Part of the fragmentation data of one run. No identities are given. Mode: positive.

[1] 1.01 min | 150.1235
> 135.1046 100
> 134.0963 57
> 120.0786 40
> 49.9487 13
> 146.9691 12
> 136.1025 12
> 121.0793 12
> 104.0088 11
> 135.9432 9
> 138.9719 8
> 134.9403 7
> 148.1125 7
> 53.9809 6

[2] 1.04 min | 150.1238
> 135.1040 100
> 120.0811 69
> 136.1081 65
> 134.0983 62
> 119.0730 24
> 107.0860 19
> 104.0495 15
> 121.0794 15
> 107.0695 12
> 104.0149 12
> 136.0570 8

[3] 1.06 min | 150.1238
> 135.1040 100
> 134.0972 58
> 120.0840 30
> 136.1074 21
> 95.0894 13
> 91.0548 12
> 108.0893 11
> 136.9780 11
> 136.9407 11
> 134.9405 10
> 100.9907 10
> 148.1055 10
> 120.9218 8
> 107.0696 8
> 133.9390 7
> 117.0577 6
> 106.0629 5
> 137.0455 4

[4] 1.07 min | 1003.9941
> 943.9907 100
> 944.9949 23
> 517.2983 15
> 944.1933 12
> 945.9982 11
> 860.6946 10
> 893.0771 10
> 581.6971 10
> 980.6932 9
> 695.7426 9
> 943.8141 9
> 916.6277 8
> 921.9499 6
> 872.6585 5
> 945.5881 5
> 949.0183 5

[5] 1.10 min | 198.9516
> 138.9523 100
> 174.9725 85
> 140.9586 72
> 176.9821 38
> 120.9513 35
> 116.9336 30
> 122.9475 28
> 156.9650 27
> 134.9390 26
> 182.9544 22
> 170.9632 21
> 101.9349 20
> 136.9384 20
> 175.9641 19
> 139.9520 19
> 175.9880 19
> 196.9212 18
> 158.9741 18
> 150.9518 17
> 147.9311 16
> 50.0726 16
> 123.9785 16

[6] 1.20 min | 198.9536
> 138.9516 100
> 174.9725 72
> 140.9591 53
> 156.9613 46
> 122.9502 36
> 176.9840 30
> 152.9537 29
> 96.9381 23
> 116.9304 22
> 157.9613 21
> 132.9000 20
> 130.9661 20
> 135.9473 19
> 156.9282 18
> 170.9606 18
> 165.9138 17
> 134.9397 17
> 86.0611 16
> 158.9719 16
> 166.9562 15
> 150.9540 15
> 175.9669 15

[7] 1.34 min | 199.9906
> 122.9478 100
> 140.9593 56
> 156.9624 56
> 158.9721 44
> 138.9494 41
> 116.9306 27
> 113.9649 16
> 174.9826 16
> 132.9574 16
> 194.9907 15
> 134.9498 14
> 176.9798 14
> 120.9525 14
> 141.9582 14
> 170.9603 14
> 124.9445 14
> 133.0699 13
> 101.9520 13
> 187.0065 13
> 106.9523 12
> 139.9498 12
> 140.9144 12

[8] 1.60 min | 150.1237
> 135.1046 100
> 120.0850 34
> 134.0972 33
> 136.1059 9
> 119.0709 8
> 133.9805 8
> 91.0528 7
> 103.0552 7
> 133.0285 6
> 106.0670 5
> 141.8491 4
> 135.0006 4
> 134.9428 4

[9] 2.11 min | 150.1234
> 135.1054 100
> 134.0943 42
> 120.0812 16
> 136.1073 15
> 134.9438 13
> 132.0776 11
> 119.0753 10
> 90.9740 9
> 110.9762 8
> 116.9286 8
> 121.0839 7
> 107.0882 5
> 134.1465 3
> 137.0782 3

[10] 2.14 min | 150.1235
> 135.1043 100
> 134.0956 89
> 136.1064 39
> 120.0810 31
> 150.1269 29
> 116.0692 18
> 91.0594 15
> 105.0670 14
> 100.9546 14
> 135.1347 14
> 119.0731 14
> 107.0737 13
> 132.0775 11
> 104.0515 10
> 122.0933 10
> 131.9289 10
> 134.9451 9
> 106.0629 6

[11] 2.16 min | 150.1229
> 135.1050 100
> 134.0980 85
> 150.1267 39
> 136.1071 30
> 120.0810 22
> 105.0670 17
> 122.0228 12
> 94.0867 11
> 134.9473 11
> 112.9196 11
> 116.9478 11
> 106.0607 10
> 116.9316 9
> 138.0210 9
> 107.0613 8
> 121.0859 7
> 118.0653 7

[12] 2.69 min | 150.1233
> 135.1042 100
> 134.0957 67
> 136.1077 27
> 120.0823 25
> 119.0726 20
> 115.0552 18
> 150.1268 14
> 96.0759 11
> 95.0739 10
> 138.0626 10
> 107.0840 9
> 108.0790 8
> 106.0650 8
> 116.9341 8
> 126.9725 8
> 134.9475 7
> 92.0611 7
> 101.9590 7
> 107.9073 6

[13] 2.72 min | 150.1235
> 135.1047 100
> 134.0964 76
> 120.0820 34
> 136.1105 25
> 148.1200 11
> 104.0496 10
> 103.0592 10
> 134.9405 9
> 99.9295 9
> 108.0790 8
> 127.8306 8
> 124.0761 7
> 145.1030 7
> 134.1487 4
> 135.1487 3

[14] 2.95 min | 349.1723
> 129.1050 100
> 201.9152 90
> 208.9060 76
> 149.0151 74
> 220.1775 74
> 284.8601 69
> 136.9756 67
> 170.9293 66
> 275.9358 66
> 320.9248 64
> 203.0167 60
> 251.0799 58
> 263.8880 57
> 286.9701 57
> 256.9510 56
> 208.0411 54
> 310.9207 53
> 321.0995 52
> 197.1306 51
> 251.9100 51
> 270.8977 50
> 268.9130 49

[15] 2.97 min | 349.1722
> 295.0738 100
> 153.0678 94
> 311.3812 75
> 169.9757 72
> 283.9102 72
> 241.9127 66
> 312.8896 65
> 327.0898 65
> 213.0221 63
> 209.9139 62
> 272.8796 58
> 214.9290 56
> 220.9074 54
> 265.1016 54
> 222.8640 52
> 209.9860 51
> 257.9664 49
> 265.0303 48
> 310.9634 48
> 323.8691 48
> 233.0739 42
> 293.1489 40

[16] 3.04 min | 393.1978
> 149.0216 100
> 217.0732 73
> 166.0600 65
> 195.1268 63
> 269.8605 62
> 269.9325 62
> 287.9454 62
> 330.3991 60
> 285.1795 59
> 249.0125 58
> 185.1685 56
> 345.8449 54
> 102.0575 53
> 205.9082 53
> 92.0593 52
> 95.0894 52
> 278.1090 50
> 110.0703 49
> 211.8969 49
> 238.8551 49
> 289.9380 47
> 294.9716 47

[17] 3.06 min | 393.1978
> 310.8726 100
> 107.9632 55
> 238.1144 55
> 205.0039 51
> 319.0987 49
> 374.8995 48
> 201.1073 47
> 276.8923 46
> 141.0704 44
> 336.8586 44
> 340.8628 44
> 271.9340 43
> 145.0216 42
> 209.1709 42
> 346.8820 42
> 346.9080 42
> 282.8652 41
> 327.2198 41
> 329.1775 40
> 177.9154 38
> 303.1245 38
> 384.9345 35

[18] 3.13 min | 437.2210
> 169.1103 100
> 319.9061 85
> 366.8713 85
> 296.1211 82
> 346.1114 82
> 373.8520 81
> 293.1049 80
> 330.8839 80
> 217.0350 78
> 239.1197 78
> 207.0577 77
> 316.8806 77
> 331.2098 77
> 278.1919 73
> 325.1565 72
> 197.0134 70
> 321.1029 70
> 433.7133 70
> 230.8857 69
> 279.0124 69
> 304.9324 69
> 203.0168 66

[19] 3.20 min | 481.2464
> 406.3602 100
> 419.8335 100
> 371.8919 97
> 242.1419 92
> 345.0678 92
> 409.8620 81
> 356.8415 78
> 370.9138 78
> 192.0917 70
> 479.1509 70
> 279.1386 67
> 450.8936 66
> 395.8419 64
> 451.3925 64
> 357.0107 63
> 388.3348 59
> 421.8462 56
> 388.9076 50
> 389.1235 48
> 441.3100 45
> 330.9308 42
> 240.9510 41

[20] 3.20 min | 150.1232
> 135.1040 100
> 134.0970 65
> 120.0813 32
> 136.1075 15
> 116.9354 12
> 107.0737 7
> 91.0556 7
> 121.0933 6
> 115.0594 6
> 90.9759 5
> 104.0475 5
> 107.0902 4
> 135.0145 4
> 134.9420 4
> 118.0632 4

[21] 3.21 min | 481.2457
> 295.3681 100
> 350.8220 89
> 479.2513 89
> 421.8423 84
> 442.2973 84
> 340.2163 82
> 135.0885 78
> 423.8598 74
> 342.3671 70
> 465.8231 70
> 191.0835 69
> 381.7859 66
> 472.2884 62
> 258.1520 59
> 372.8598 59
> 377.0140 58
> 333.0667 54
> 440.8294 54
> 368.8433 51
> 331.0432 50
> 258.0081 49
> 393.8529 49

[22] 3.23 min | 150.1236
> 135.1045 100
> 134.0961 63
> 120.0812 37
> 115.0525 9
> 119.0753 8
> 106.0627 8
> 136.1062 8
> 121.0839 8
> 108.0811 7
> 117.0685 7
> 133.0859 7
> 107.0676 6
> 116.9307 6
> 134.9521 5
> 132.0799 5
> 137.1131 4

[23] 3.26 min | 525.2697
> 443.9648 100
> 271.0190 95
> 364.8562 85
> 367.1674 79
> 311.9718 73
> 368.9963 69
> 485.7212 68
> 388.8882 67
> 416.3341 67
> 342.1794 63
> 433.9329 63
> 513.8867 61
> 368.8549 57
> 307.0595 56
> 438.8845 56
> 352.3297 55
> 219.8706 53
> 337.2056 53
> 341.1568 53
> 396.7851 53
> 253.1942 52
> 367.8770 52

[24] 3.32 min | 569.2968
> 456.8126 100
> 137.0991 93
> 414.3629 92
> 455.3123 88
> 416.9759 85
> 243.9197 84
> 404.3849 82
> 429.1536 81
> 247.0691 76
> 474.7440 76
> 442.5067 72
> 271.0550 70
> 425.1843 69
> 411.0274 65
> 455.8475 65
> 367.1597 62
> 390.3535 62
> 329.0366 61
> 414.8045 59
> 454.8156 59
> 506.5054 59
> 117.9573 58

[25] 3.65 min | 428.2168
> 368.8482 100
> 144.9807 70
> 354.8779 68
> 426.2500 68
> 253.1434 65
> 273.9821 65
> 393.1736 65
> 331.8727 63
> 314.2148 62
> 300.1483 60
> 350.8703 60
> 402.8494 60
> 271.1106 58
> 134.0587 57
> 181.0855 55
> 262.0935 55
> 309.8765 55
> 380.9035 55
> 362.8592 53
> 382.8519 53
> 152.1483 52
> 312.9214 52

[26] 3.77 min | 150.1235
> 135.1046 100
> 134.0959 60
> 136.1061 22
> 120.0816 18
> 116.9370 6
> 134.9407 6
> 135.0306 6
> 133.0881 5
> 106.0649 5
> 91.0594 5
> 148.1092 5
> 108.0831 4
> 107.0695 4
> 118.0653 4
> 119.1621 4
> 93.0682 3
> 104.0069 3
> 119.0709 3

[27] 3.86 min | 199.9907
> 158.9697 100
> 176.9818 89
> 174.9735 64
> 140.9609 56
> 138.9553 38
> 156.9634 38
> 112.9916 37
> 150.9539 36
> 122.9499 34
> 168.9679 27
> 116.9306 22
> 97.9892 21
> 144.0476 20
> 134.9373 19
> 123.9518 19
> 120.9524 17
> 170.9657 17
> 148.8425 16
> 131.9768 16
> 157.9668 16
> 182.0858 16
> 101.9507 15

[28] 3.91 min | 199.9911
> 158.9705 100
> 174.9748 51
> 140.9591 48
> 156.9649 41
> 176.9830 41
> 112.9598 34
> 138.9571 31
> 108.9392 29
> 101.9509 23
> 98.9945 23
> 114.0135 23
> 179.0398 23
> 134.0771 22
> 98.9371 21
> 132.9664 21
> 123.9496 20
> 116.9757 19
> 137.9649 19
> 162.9329 19
> 191.9316 19
> 114.9590 18
> 129.0937 18

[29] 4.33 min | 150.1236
> 135.1042 100
> 134.0971 51
> 136.1068 15
> 150.1276 13
> 120.0809 12
> 148.1102 8
> 117.0734 5
> 121.0895 5
> 103.0531 4
> 131.9563 4
> 91.0556 4
> 107.0695 4
> 122.0998 4
> 132.0827 4
> 146.9716 4
> 135.1389 3
> 107.0881 3
> 115.0522 3
> 133.0858 3
> 118.0696 3

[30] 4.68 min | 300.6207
> 244.1353 100
> 253.1374 65
> 107.0875 45
> 169.0998 33
> 133.0995 29
> 188.1047 28
> 229.0957 28
> 185.0871 26
> 226.1471 26
> 259.1120 26
> 282.0154 26
> 168.0146 25
> 218.9565 25
> 226.1207 25
> 235.1267 25
> 201.0140 25
> 222.1367 25
> 210.1042 24
> 147.1164 24
> 225.1516 24

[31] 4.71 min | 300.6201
> 253.1304 100
> 244.1268 83
> 181.1338 49
> 231.1456 47
> 222.1284 45
> 192.0751 44
> 262.1515 44
> 190.9212 42
> 290.9518 42
> 113.9881 41
> 245.1271 41
> 262.0903 41
> 176.1015 40
> 195.0655 40
> 296.1141 39
> 175.1151 38
> 121.0947 37
> 222.9383 37
> 297.0635 37

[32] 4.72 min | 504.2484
> 486.2485 100
> 415.8345 93
> 293.1558 90
> 376.9945 89
> 388.9115 86
> 390.8567 84
> 249.1097 83
> 165.0892 82
> 393.2171 82
> 204.1384 80
> 303.9911 80
> 404.7570 79
> 458.1916 79
> 390.3218 77
> 502.4865 76
> 133.0973 75
> 251.1241 75
> 209.1189 73
> 101.0606 72
> 253.1339 72
> 156.1164 70
> 269.1284 70

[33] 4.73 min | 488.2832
> 470.2820 100
> 413.2662 60
> 381.7778 32
> 391.1714 30
> 452.2751 25
> 471.2952 25
> 292.1207 25
> 431.1800 24
> 395.3192 23
> 311.2654 23
> 349.2058 23
> 370.8754 22
> 486.2384 22
> 107.0860 21
> 377.1490 21
> 404.2285 21
> 90.9720 21
> 163.1159 21
> 318.2101 21
> 454.2551 21
> 409.8538 20
> 412.2869 20

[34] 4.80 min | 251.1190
> 149.0605 100
> 121.0277 66
> 123.0385 18
> 177.0981 16
> 171.0698 15
> 221.0850 14
> 139.0095 14
> 167.0409 13
> 157.0191 13
> 124.0849 13
> 99.9911 12
> 97.9912 12
> 198.9237 12
> 150.0591 12
> 93.0337 11
> 235.9476 11
> 138.9814 11
> 215.9280 11
> 191.0064 10
> 136.0060 10
> 152.9497 10
> 116.9285 10

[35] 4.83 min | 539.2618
> 498.4960 100
> 507.5020 44
> 480.4774 35
> 451.4886 34
> 352.1353 25
> 367.1787 23
> 510.4995 20
> 291.1557 20
> 489.4930 20
> 510.0100 19
> 467.8915 19
> 479.2581 19
> 516.4998 19
> 537.2755 19
> 351.1524 18
> 367.3733 18
> 407.4282 18
> 513.9136 18
> 267.1137 17
> 194.0912 17
> 442.4690 17
> 479.8179 17

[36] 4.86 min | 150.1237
> 135.1043 100
> 134.0971 85
> 120.0811 37
> 136.1077 27
> 107.0727 8
> 148.1138 7
> 122.0953 5
> 105.8988 4
> 116.9305 4
> 106.0667 4
> 119.0701 4
> 104.0470 4
> 93.0720 3
> 132.0829 3
> 115.0529 3
> 117.0674 3
> 105.0535 3
> 108.0788 3

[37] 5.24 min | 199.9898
> 176.9807 100
> 158.9705 69
> 140.9588 54
> 156.9611 37
> 174.9748 36
> 122.9458 31
> 138.9540 25
> 194.9928 22
> 137.9633 19
> 119.9630 18
> 142.8654 17
> 96.9403 16
> 114.9582 16
> 168.9653 16
> 199.9911 16
> 102.0957 15
> 109.0973 15
> 139.9558 15
> 97.9912 15
> 116.9306 14
> 144.1385 14
> 148.9811 14

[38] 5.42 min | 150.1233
> 135.1042 100
> 134.0961 57
> 120.0806 26
> 136.1059 20
> 150.1260 15
> 107.0712 6
> 106.0656 4

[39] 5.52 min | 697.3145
> 193.0888 100
> 220.1043 81
> 233.1532 70
> 357.1651 64
> 163.1517 63
> 487.1873 62
> 183.0864 60
> 376.9716 60
> 442.1342 58
> 569.3224 57
> 318.7503 56
> 521.0305 56
> 522.5898 55
> 515.8149 54
> 321.2103 53
> 213.1444 52
> 163.0678 51
> 560.7693 51
> 490.8445 49
> 657.9393 49
> 695.3559 49
> 329.2352 48

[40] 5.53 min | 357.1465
> 311.0650 100
> 276.1313 86
> 293.0566 75
> 228.0556 58
> 219.0508 28
> 315.1604 24
> 239.0612 24
> 237.0193 23
> 200.0419 23
> 165.0408 22
> 177.0405 22
> 242.9200 21
> 341.2119 21
> 97.9991 21
> 237.0666 21
> 161.0688 21
> 312.8829 21
> 156.0349 20
> 195.1108 20
> 204.1129 20
> 189.0009 20
> 333.2449 20

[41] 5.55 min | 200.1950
> 158.9711 100
> 138.9533 88
> 114.0889 67
> 140.9577 45
> 128.1098 43
> 122.9471 33
> 176.9798 26
> 141.9321 23
> 194.9934 22
> 138.9697 21
> 184.0355 21
> 194.9100 20
> 144.1385 20
> 174.9724 20
> 134.9498 19
> 156.9630 19
> 168.9624 19
> 96.0798 18
> 128.9537 18
> 155.0540 18
> 95.0875 17
> 183.0918 17

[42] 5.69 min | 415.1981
> 119.0863 100
> 135.0825 17
> 120.0886 15
> 223.1642 11
> 286.2187 10
> 273.1132 9
> 107.0829 9
> 119.1121 8
> 113.0614 8
> 164.9205 8
> 111.0453 8
> 181.1632 7
> 205.1633 7
> 175.0045 7
> 300.8313 7
> 235.1690 7
> 160.9500 6
> 129.0598 6
> 136.0839 6
> 318.8654 6
> 181.0855 6
> 179.0426 6

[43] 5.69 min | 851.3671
> 437.1926 100
> 438.1957 27
> 453.1700 16
> 492.8965 14
> 630.9764 12
> 193.1550 12
> 685.2256 12
> 709.2721 12
> 680.7838 11
> 733.7117 11
> 439.2053 11
> 768.7452 11
> 661.9727 10
> 453.1149 10
> 135.0052 9
> 436.2697 9
> 781.0550 9
> 534.3057 8
> 539.1238 8
> 439.0760 8
> 653.7493 8
> 794.7862 8

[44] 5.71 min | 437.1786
> 303.1278 100
> 282.8751 68
> 377.2240 65
> 138.0468 55
> 259.0929 46
> 331.2169 46
> 183.0836 45
> 248.8836 45
> 123.0451 43
> 123.0782 43
> 336.1501 43
> 353.1592 42
> 165.0611 42
> 344.9717 42
> 374.2420 41
> 267.9023 40
> 287.8777 40
> 347.2579 40
> 240.9232 39
> 233.1074 37
> 121.0553 36
> 209.1534 35

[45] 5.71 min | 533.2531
> 323.1569 100
> 401.9791 79
> 424.8108 77
> 329.1303 76
> 519.3190 72
> 428.8319 71
> 351.2208 70
> 460.9990 70
> 442.7828 68
> 443.2268 66
> 443.8807 64
> 203.0479 63
> 405.2136 63
> 311.1356 62
> 137.0571 60
> 425.8287 60
> 427.9752 57
> 153.0531 56
> 164.0756 56
> 501.3139 55
> 363.9557 54
> 275.1331 53

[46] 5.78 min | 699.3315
> 158.9642 100
> 139.0637 97
> 153.0951 89
> 457.5576 89
> 163.0628 86
> 195.1017 86
> 290.9284 86
> 194.0858 83
> 200.9183 78
> 497.2056 75
> 377.2693 71
> 417.1754 69
> 107.9674 68
> 602.9602 68
> 367.0189 66
> 267.1604 65
> 412.8858 63
> 149.1294 62
> 451.9090 62
> 122.0362 60
> 697.4397 60
> 590.8000 57

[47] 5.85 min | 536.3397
> 104.1063 100
> 132.0987 43
> 534.2803 38
> 145.1006 33
> 148.0304 32
> 333.1576 31
> 533.2830 31
> 104.1247 30
> 181.0829 30
> 343.3953 29
> 491.3295 29
> 317.1002 28
> 355.1331 28
> 259.0833 28
> 325.1421 28
> 178.1091 27
> 488.2420 27
> 515.3267 27
> 133.1088 26
> 107.9652 26
> 302.9131 26
> 511.2867 26

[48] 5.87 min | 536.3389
> 104.1050 100
> 429.9087 73
> 451.1561 62
> 287.0917 61
> 338.8487 59
> 293.1697 58
> 281.8887 56
> 224.1020 54
> 335.2206 54
> 132.1028 53
> 207.1008 53
> 270.1974 51
> 194.9351 50
> 321.9170 50
> 347.1898 50
> 307.1468 49
> 401.2815 48
> 487.1743 48
> 515.2953 48
> 154.0397 47
> 139.0754 46
> 154.0026 46

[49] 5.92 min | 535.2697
> 104.1086 100
> 105.1111 64
> 321.1355 47
> 387.9039 42
> 288.2225 42
> 137.0619 41
> 107.9694 39
> 132.9849 36
> 95.0099 35
> 219.1719 35
> 317.2421 35
> 387.3436 35
> 330.8804 34
> 181.0482 32
> 337.1105 32
> 222.9713 32
> 479.2560 32
> 254.9136 31
> 495.3745 31
> 277.2203 31
> 323.2181 31
> 532.3025 31

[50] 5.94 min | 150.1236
> 135.1048 100
> 134.0969 59
> 120.0807 21
> 136.1071 14
> 107.0749 6
> 106.0635 6
> 91.0538 4
> 137.1109 3

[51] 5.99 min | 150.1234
> 135.1050 100
> 134.0972 43
> 120.0803 17
> 136.1083 17
> 106.0644 5
> 94.0664 4
> 107.0747 3

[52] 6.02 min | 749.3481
> 480.9307 100
> 205.0724 97
> 135.0031 86
> 609.2271 86
> 301.1841 85
> 310.1434 77
> 747.4092 74
> 209.1279 71
> 614.1837 71
> 650.7263 71
> 237.1053 70
> 373.2024 68
> 632.7985 68
> 689.2859 68
> 254.9201 67
> 295.1428 65
> 615.7383 61
> 637.3173 61
> 325.1245 58
> 529.1668 55
> 597.7234 55
> 737.8807 55

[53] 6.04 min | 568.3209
> 184.0750 100
> 327.0831 16
> 98.9828 16
> 185.0765 15
> 360.1163 15
> 237.0194 15
> 521.0580 15
> 243.0473 15
> 275.1301 15
> 392.8625 14
> 155.0739 14
> 209.0673 14
> 520.2996 14
> 261.1088 13
> 376.9022 13
> 207.0636 13
> 217.1202 13
> 447.2756 13
> 464.0040 13
> 435.3065 12
> 486.8362 12
> 566.4202 12

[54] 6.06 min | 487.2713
> 309.8802 100
> 258.9103 86
> 158.9616 85
> 199.1027 82
> 140.1405 77
> 422.7952 77
> 221.1620 76
> 413.1645 75
> 274.8757 73
> 431.2298 73
> 105.1058 72
> 123.0760 65
> 305.9096 65
> 322.8959 65
> 485.3220 62
> 471.2293 61
> 439.9440 59
> 485.1817 56
> 291.8624 55
> 280.9504 51
> 349.2060 51
> 387.1749 48

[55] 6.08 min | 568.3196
> 184.0738 100
> 104.1064 22
> 550.3301 11
> 185.0756 8
> 258.1121 7
> 297.1631 7
> 551.3444 7
> 223.0959 6
> 385.8407 6
> 531.3108 6
> 121.0991 5
> 552.3695 5
> 481.2618 5
> 217.1170 5
> 262.9255 5
> 186.0787 4
> 198.0875 4
> 361.9576 4
> 451.1093 4
> 407.1671 4
> 185.0466 4
> 125.0010 4

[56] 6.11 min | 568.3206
> 184.0737 100
> 104.1074 29
> 550.3334 11
> 185.0750 9
> 180.1095 8
> 480.9914 8
> 301.1734 8
> 507.2538 8
> 374.3062 7
> 482.4809 7
> 293.2037 7
> 491.2635 7
> 249.2167 7
> 105.1099 7
> 385.8565 7
> 265.1926 7
> 389.2220 6
> 406.8781 6
> 424.8193 6
> 551.3271 6
> 221.1236 6
> 278.0426 6

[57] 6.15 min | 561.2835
> 288.9257 100
> 397.8445 90
> 249.1477 79
> 397.1937 77
> 487.2666 75
> 447.8229 72
> 357.1841 71
> 303.1766 70
> 104.1105 69
> 204.9154 69
> 165.0588 64
> 314.1375 64
> 559.2907 63
> 445.2618 61
> 544.3031 61
> 392.9059 58
> 132.0960 57
> 447.9956 57
> 278.9727 55
> 379.1814 55
> 183.0219 54
> 335.1515 53

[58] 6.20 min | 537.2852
> 534.3068 100
> 479.1866 78
> 307.1854 65
> 434.3523 64
> 419.1046 63
> 220.9404 61
> 97.0617 60
> 195.1020 60
> 295.9708 60
> 308.1543 60
> 179.0642 59
> 366.2531 59
> 477.3195 59
> 158.9643 57
> 408.2487 57
> 363.1594 53
> 109.0995 52
> 207.1353 52
> 214.9148 49
> 280.1208 49
> 376.2806 49
> 482.7962 47

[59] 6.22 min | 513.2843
> 255.1301 100
> 420.8423 81
> 330.9931 79
> 457.2134 72
> 113.0617 71
> 430.0083 70
> 511.1437 65
> 393.8379 64
> 438.7477 64
> 293.1735 62
> 360.8385 62
> 420.8137 62
> 495.2821 62
> 236.9370 61
> 223.0937 60
> 394.8535 60
> 395.8072 58
> 327.1447 56
> 329.2105 55
> 357.8430 55
> 364.1653 55
> 387.2541 55

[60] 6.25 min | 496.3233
> 184.0743 100
> 104.1081 27
> 185.0797 17
> 478.3302 17
> 313.2737 11
> 314.2717 10
> 258.1172 8
> 301.1357 7
> 494.3571 6
> 127.0736 6
> 425.2998 6
> 256.9961 6
> 293.1528 6
> 416.8342 6
> 494.2725 6
> 107.1130 6
> 255.1203 6
> 294.1453 6
> 397.8248 6
> 153.0534 5
> 334.2778 5
> 349.2772 5

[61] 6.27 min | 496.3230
> 184.0747 100
> 104.1071 46
> 125.0005 39
> 307.1714 20
> 212.1172 19
> 303.0624 19
> 266.9200 18
> 250.1855 17
> 158.9725 17
> 493.3746 16
> 291.2409 16
> 309.1313 15
> 349.1804 15
> 493.3260 15
> 494.3830 15
> 137.0923 15
> 139.0966 14
> 97.0656 14
> 434.2277 14
> 435.3315 14
> 344.8798 13
> 374.8419 13

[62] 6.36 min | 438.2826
> 266.2852 100
> 284.3033 23
> 364.2619 21
> 123.0430 19
> 267.2843 18
> 298.9052 17
> 251.1337 17
> 98.9867 16
> 261.1377 16
> 137.0968 15
> 197.0414 15
> 417.2931 14
> 125.0958 14
> 350.2930 14
> 295.2896 14
> 393.2214 14
> 165.0894 14
> 117.0750 13
> 219.0275 13
> 408.9643 13
> 390.1767 13
> 399.1275 13

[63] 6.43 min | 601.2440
> 361.2352 100
> 492.8310 76
> 479.8445 73
> 507.2227 72
> 209.0795 69
> 392.8467 69
> 306.9935 67
> 507.0659 67
> 507.4155 67
> 453.2554 64
> 393.2624 62
> 597.2222 62
> 270.9930 60
> 297.0364 58
> 312.1267 58
> 334.9402 58
> 599.2277 58
> 562.2599 55
> 211.9868 54
> 309.1977 54
> 508.7972 54
> 311.0763 53

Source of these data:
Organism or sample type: Acropora yongei
Instrument: maXis
Study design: Acropora yongei corals were examined for changes in platelet-activating factor (PAF) and related lipids under tissue growth, shading versus higher UV light, and competitive interactions.
Sample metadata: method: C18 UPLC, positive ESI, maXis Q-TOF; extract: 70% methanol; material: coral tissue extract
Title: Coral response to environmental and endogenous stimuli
